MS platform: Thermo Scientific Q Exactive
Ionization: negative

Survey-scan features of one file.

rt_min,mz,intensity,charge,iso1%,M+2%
17.24,127.997,3.3e6,-,-,-
17.24,373.010,1.2e6,-,-,-
17.24,142.020,5.6e7,-,-,-
17.24,143.021,1.2e7,1,5,-
17.25,471.009,1.4e6,-,-,-
17.26,106.041,1.2e6,-,-,-
17.26,304.847,1.1e6,-,-,-
17.26,778.992,1.1e6,-,-,-
17.26,141.071,1.1e7,1,5,-
17.26,140.961,4.9e6,-,-,-
17.27,223.129,1.5e6,-,-,-
17.27,304.856,1.3e6,-,-,-
17.28,674.036,1.0e6,-,-,-
17.29,717.044,1.0e6,-,-,-
17.30,291.007,1.5e6,-,-,-
17.30,623.982,1.4e6,-,-,-
17.30,306.019,1.4e6,-,-,-
17.30,141.017,1.3e9,-,-,-
17.30,832.981,1.5e6,-,-,-
17.31,304.847,1.1e6,-,-,-
17.31,264.016,2.4e6,-,-,-
17.31,305.195,1.6e6,-,-,-
17.32,106.041,1.7e6,-,-,-
17.32,891.024,1.0e6,-,-,-
17.33,528.966,1.4e6,-,-,-
17.34,768.521,1.1e6,-,-,-
17.34,780.000,2.2e6,2,60,-
17.34,553.036,2.1e6,-,-,-
17.34,740.002,2.1e6,1,24,-
17.35,306.026,2.5e7,-,-,-
17.35,656.996,1.2e7,-,-,-
17.35,140.964,1.0e7,1,5,-
17.35,346.019,3.2e6,-,-,-
17.35,575.998,2.0e6,-,-,-
17.35,813.015,1.5e6,-,-,-
17.35,604.515,1.2e6,-,-,-
17.35,739.500,1.2e6,-,-,-
17.35,668.977,2.0e6,-,-,-
17.35,304.850,1.7e6,-,-,-
17.35,510.025,1.2e6,-,-,-
17.36,106.041,1.3e6,-,-,-
17.36,143.023,1.0e6,-,-,-
17.36,645.015,3.2e6,-,-,-
17.36,756.039,1.4e6,-,-,-
17.36,698.499,1.4e6,-,-,-
17.37,809.021,2.0e6,2,58,-
17.37,575.494,1.8e6,-,-,-
17.37,534.493,1.2e6,-,-,-
17.37,574.993,1.4e7,-,-,-
17.37,509.021,8.4e6,-,-,-
17.37,791.981,1.4e6,2,58,-
17.38,305.023,2.8e8,-,-,-
17.38,387.026,1.8e8,1,11,2
17.38,469.029,9.3e7,1,12,3
17.38,551.032,5.3e7,-,-,-
17.38,345.015,3.4e7,-,-,-
17.38,633.035,2.9e7,1,20,5
17.38,715.038,1.8e7,-,-,-
17.38,427.018,1.7e7,-,-,-
17.38,307.027,4.9e6,-,-,-
17.38,903.005,4.6e6,-,-,-
17.38,553.011,4.4e6,-,-,-
17.38,615.995,4.0e6,2,40,-
17.38,225.024,3.6e6,-,-,-
17.38,697.997,3.2e6,-,-,-
17.38,686.017,3.0e6,2,47,-
17.38,635.014,2.4e6,1,18,-
17.38,591.024,2.4e6,1,24,-
17.38,658.000,2.1e6,1,28,-
17.38,961.046,1.8e6,-,-,-
17.38,709.978,1.7e6,2,44,-
17.38,750.980,1.6e6,-,-,-
17.38,627.975,1.5e6,-,-,-
17.38,738.999,1.0e7,-,-,-
17.38,797.041,8.1e6,1,27,8
17.38,985.007,2.9e6,1,33,-
17.38,768.020,2.5e6,-,-,-
17.38,657.497,1.6e6,-,-,-
17.38,563.013,1.4e6,2,37,-
17.38,821.502,1.1e6,-,-,-
17.38,594.989,1.1e6,-,-,-
17.39,223.020,2.8e8,1,7,-
17.39,821.002,7.9e6,1,24,-
17.39,716.041,3.8e6,-,-,-
17.39,879.043,3.8e6,1,28,-
17.39,727.018,3.0e6,2,46,-
17.39,850.022,1.6e6,2,60,-
17.39,645.516,1.3e6,-,-,-
17.39,926.966,1.3e6,-,-,-
17.40,552.035,8.4e6,-,-,-
17.40,533.991,3.5e6,-,-,-
17.40,604.014,2.6e6,-,-,-
17.40,862.002,1.6e6,-,-,-
17.40,904.007,1.3e6,-,-,-
17.42,140.963,1.1e7,1,4,-
17.42,222.913,1.9e6,-,-,-
17.42,512.986,1.1e6,2,46,-
17.42,305.190,1.4e6,-,-,-
17.43,140.966,1.9e6,-,-,-
17.43,746.986,1.6e6,1,25,-
